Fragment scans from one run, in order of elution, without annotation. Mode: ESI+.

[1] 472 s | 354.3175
| m/z | Int. |
| :--- | :--- |
| 97.0920 | 200 |
| 101.0707 | 143 |
| 107.0527 | 161 |
| 143.1258 | 173 |
| 215.1467 | 122 |
| 222.0509 | 158 |
| 282.0190 | 107 |
| 313.2965 | 182 |
| 327.1817 | 110 |
| 331.2570 | 302 |
| 331.3035 | 1000 |
| 332.2890 | 119 |
| 349.3197 | 113 |
| 354.3224 | 522 |

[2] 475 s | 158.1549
| m/z | Int. |
| :--- | :--- |
| 90.9655 | 162 |
| 101.0783 | 241 |
| 125.1243 | 54 |
| 133.9762 | 187 |
| 158.1538 | 1000 |

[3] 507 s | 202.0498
| m/z | Int. |
| :--- | :--- |
| 125.0997 | 83 |
| 137.9467 | 126 |
| 177.9783 | 159 |
| 182.9606 | 186 |
| 202.0498 | 1000 |

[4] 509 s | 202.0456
| m/z | Int. |
| :--- | :--- |
| 106.0451 | 152 |
| 174.0487 | 76 |
| 180.9460 | 42 |
| 183.0248 | 130 |
| 202.0481 | 1000 |

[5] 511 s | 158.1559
| m/z | Int. |
| :--- | :--- |
| 121.9695 | 159 |
| 135.9798 | 236 |
| 158.1560 | 1000 |

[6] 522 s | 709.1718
| m/z | Int. |
| :--- | :--- |
| 146.0824 | 114 |
| 203.1192 | 213 |
| 229.2827 | 139 |
| 245.0059 | 147 |
| 322.9318 | 114 |
| 359.9977 | 199 |
| 362.0389 | 136 |
| 372.0780 | 131 |
| 376.0745 | 134 |
| 415.9232 | 153 |
| 432.0901 | 114 |
| 707.1046 | 333 |
| 707.1840 | 918 |
| 709.1667 | 1000 |

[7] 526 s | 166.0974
| m/z | Int. |
| :--- | :--- |
| 148.0865 | 157 |
| 166.0959 | 1000 |

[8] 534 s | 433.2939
| m/z | Int. |
| :--- | :--- |
| 179.0044 | 295 |
| 193.9783 | 187 |
| 198.0128 | 187 |
| 199.0086 | 174 |
| 222.0074 | 203 |
| 228.9831 | 220 |
| 230.0006 | 224 |
| 231.0147 | 216 |
| 245.1557 | 183 |
| 265.1755 | 203 |
| 266.8764 | 178 |
| 365.9842 | 203 |
| 387.1317 | 328 |
| 433.2924 | 1000 |

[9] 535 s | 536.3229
| m/z | Int. |
| :--- | :--- |
| 253.0345 | 521 |
| 271.0537 | 333 |
| 281.2982 | 215 |
| 282.2742 | 909 |
| 299.2976 | 415 |
| 309.1000 | 1000 |
| 310.1108 | 379 |
| 365.1119 | 333 |
| 365.1554 | 264 |
| 366.1598 | 364 |
| 421.2130 | 264 |
| 477.2980 | 485 |
| 478.3012 | 224 |
| 502.1475 | 209 |

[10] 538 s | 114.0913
| m/z | Int. |
| :--- | :--- |
| 114.0527 | 227 |
| 114.0913 | 1000 |
| 114.1294 | 103 |

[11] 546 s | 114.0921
| m/z | Int. |
| :--- | :--- |
| 113.0585 | 123 |
| 114.0645 | 102 |
| 114.0915 | 1000 |

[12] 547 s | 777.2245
| m/z | Int. |
| :--- | :--- |
| 223.0611 | 322 |
| 285.0108 | 278 |
| 297.0831 | 197 |
| 299.0574 | 498 |
| 300.0663 | 206 |
| 355.0841 | 416 |
| 356.0754 | 303 |
| 357.0745 | 146 |
| 359.0688 | 137 |
| 371.1010 | 1000 |
| 372.1000 | 268 |
| 373.0916 | 366 |
| 445.1206 | 385 |
| 661.4799 | 136 |

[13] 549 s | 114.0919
| m/z | Int. |
| :--- | :--- |
| 113.0704 | 88 |
| 114.0912 | 1000 |
| 114.1192 | 122 |

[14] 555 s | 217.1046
| m/z | Int. |
| :--- | :--- |
| 106.0550 | 136 |
| 133.9272 | 105 |
| 144.0920 | 147 |
| 176.9451 | 50 |
| 192.9122 | 147 |
| 194.9557 | 114 |
| 217.1062 | 1000 |

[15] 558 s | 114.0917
| m/z | Int. |
| :--- | :--- |
| 114.0131 | 78 |
| 114.0305 | 50 |
| 114.0920 | 1000 |
| 114.1205 | 103 |
| 114.1322 | 113 |

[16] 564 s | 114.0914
| m/z | Int. |
| :--- | :--- |
| 114.0924 | 1000 |
| 114.1303 | 102 |
| 114.4151 | 35 |

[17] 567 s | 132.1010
| m/z | Int. |
| :--- | :--- |
| 86.0921 | 207 |
| 121.9663 | 1000 |
| 123.9680 | 128 |
| 132.1047 | 589 |

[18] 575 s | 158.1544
| m/z | Int. |
| :--- | :--- |
| 158.0445 | 167 |
| 158.1241 | 123 |
| 158.1521 | 1000 |
| 158.2417 | 98 |
| 158.3428 | 44 |

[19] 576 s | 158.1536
| m/z | Int. |
| :--- | :--- |
| 106.3938 | 154 |
| 158.1537 | 1000 |

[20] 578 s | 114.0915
| m/z | Int. |
| :--- | :--- |
| 95.4179 | 55 |
| 114.0893 | 1000 |

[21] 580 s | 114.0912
| m/z | Int. |
| :--- | :--- |
| 91.9721 | 145 |
| 114.0922 | 1000 |

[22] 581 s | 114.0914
| m/z | Int. |
| :--- | :--- |
| 113.0588 | 116 |
| 114.0541 | 87 |
| 114.0895 | 1000 |
| 114.1301 | 86 |

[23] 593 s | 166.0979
| m/z | Int. |
| :--- | :--- |
| 120.0819 | 82 |
| 166.0986 | 1000 |

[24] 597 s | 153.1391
| m/z | Int. |
| :--- | :--- |
| 90.9462 | 44 |
| 107.9559 | 34 |
| 108.9697 | 111 |
| 109.9594 | 300 |
| 127.9696 | 60 |
| 130.0289 | 47 |
| 131.9717 | 33 |
| 133.9519 | 51 |
| 133.9750 | 36 |
| 140.9288 | 23 |
| 143.9779 | 55 |
| 153.1420 | 1000 |

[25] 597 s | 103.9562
| m/z | Int. |
| :--- | :--- |
| 104.1515 | 1000 |
| 104.1674 | 548 |

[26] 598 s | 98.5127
| m/z | Int. |
| :--- | :--- |
| 87.0036 | 463 |
| 88.0036 | 593 |
| 89.0012 | 602 |
| 90.9499 | 309 |
| 96.9886 | 593 |
| 97.0094 | 1000 |

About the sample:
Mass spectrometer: maXis
Run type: pooled QC
Project: Staphylococcus healthy skin isolates
